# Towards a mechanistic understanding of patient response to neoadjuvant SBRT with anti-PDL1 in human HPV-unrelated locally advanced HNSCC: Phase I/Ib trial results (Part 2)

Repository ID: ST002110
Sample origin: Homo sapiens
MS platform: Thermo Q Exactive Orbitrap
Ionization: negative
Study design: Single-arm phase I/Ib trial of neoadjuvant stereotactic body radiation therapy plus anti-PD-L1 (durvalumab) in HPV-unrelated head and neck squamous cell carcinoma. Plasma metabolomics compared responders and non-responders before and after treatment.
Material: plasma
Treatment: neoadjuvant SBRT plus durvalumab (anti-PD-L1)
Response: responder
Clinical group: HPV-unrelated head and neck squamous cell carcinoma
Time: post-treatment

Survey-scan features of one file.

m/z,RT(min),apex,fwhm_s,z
192.031,2.20,8.7e4,17,-
181.026,2.20,8.1e4,18,-
168.043,2.20,8.0e4,16,-
208.062,2.20,7.9e4,18,-
197.046,2.20,7.6e4,14,-
239.068,2.20,7.1e4,19,-
234.053,2.20,6.9e4,17,-
115.029,2.20,6.4e4,22,-
170.035,2.20,5.7e4,19,-
171.054,2.20,5.7e4,18,-
170.022,2.20,5.3e4,16,-
179.035,2.20,5.0e4,16,-
222.041,2.20,4.8e4,16,-
157.034,2.20,4.7e4,20,-
208.026,2.20,4.7e4,18,-
198.053,2.20,4.6e4,14,-
233.058,2.20,4.5e4,18,-
175.044,2.20,4.4e4,19,-
176.045,2.20,4.4e4,15,-
232.037,2.20,3.6e4,15,-
143.047,2.20,3.4e4,18,-
174.053,2.20,3.4e4,19,-
181.039,2.20,3.3e4,19,-
196.038,2.20,3.3e4,19,-
168.019,2.20,3.3e4,16,-
188.033,2.20,3.3e4,18,-
193.039,2.20,3.2e4,3,-
198.029,2.20,3.2e4,14,-
179.023,2.20,3.2e4,17,-
188.045,2.20,2.9e4,15,-
131.024,2.20,2.7e4,3,-
198.065,2.20,2.5e4,12,-
110.035,2.20,2.1e5,23,-
150.030,2.20,2.1e5,19,-
82.016,2.20,2.1e5,17,-
109.003,2.20,2.0e5,20,-
68.013,2.20,1.9e5,23,-
175.025,2.20,1.8e5,19,-
98.023,2.20,1.8e5,12,-
131.011,2.20,1.7e5,17,-
151.025,2.20,1.6e5,21,-
79.029,2.20,1.5e5,20,-
98.034,2.20,1.2e5,22,-
149.009,2.20,1.2e5,19,-
181.051,2.20,1.1e5,19,-
128.024,2.20,1.1e5,19,-
202.036,2.20,1.1e5,19,-
96.019,2.20,1.0e5,15,-
137.046,2.20,1.0e5,21,-
133.027,2.20,9.2e4,19,-
129.019,2.20,9.2e4,18,-
109.998,2.20,8.7e4,13,-
105.008,2.20,8.6e4,12,-
158.022,2.20,8.0e4,19,-
174.030,2.20,7.0e4,18,-
99.990,2.20,6.8e4,16,-
139.025,2.20,6.6e4,15,-
84.008,2.20,6.3e4,20,-
85.003,2.20,6.2e4,13,-
75.007,2.20,6.0e4,9,-
125.017,2.20,5.8e4,16,-
201.041,2.20,5.6e4,19,-
167.020,2.20,5.6e4,17,-
165.004,2.20,5.1e4,15,-
148.001,2.20,4.9e4,12,-
199.025,2.20,4.7e4,13,-
159.041,2.20,4.3e4,13,-
127.016,2.20,4.3e4,15,-
122.011,2.20,4.1e4,19,-
199.049,2.20,4.1e4,15,-
96.031,2.20,4.0e4,17,-
92.013,2.20,3.6e4,7,-
72.992,2.20,3.5e4,19,-
120.032,2.20,3.3e4,10,-
162.053,2.20,3.0e4,16,-
175.036,2.20,3.0e4,7,-
211.049,2.20,2.9e4,5,-
181.015,2.20,2.8e4,6,-
212.021,2.20,2.7e4,9,-
116.011,2.20,2.7e4,3,-
134.011,2.20,2.7e4,12,-
83.995,2.20,2.7e4,3,-
172.070,2.20,2.6e4,4,-
226.061,2.20,2.6e4,7,-
164.009,2.20,2.6e4,6,-
100.014,2.21,7.4e4,13,-
140.009,2.21,5.9e4,17,-
152.009,2.21,3.1e4,17,-
207.042,2.22,1.5e5,18,-
66.016,2.22,5.2e4,16,-
209.021,2.22,5.2e4,15,-
150.049,2.22,2.7e4,3,-
194.021,2.22,2.7e4,6,-
176.033,2.22,2.5e4,11,-
250.048,2.23,4.1e4,18,-
135.042,2.23,4.8e4,15,-
133.022,2.23,3.6e4,19,-
211.062,2.23,3.1e4,18,-
136.998,2.23,2.8e4,19,-
169.038,2.24,2.0e5,18,-
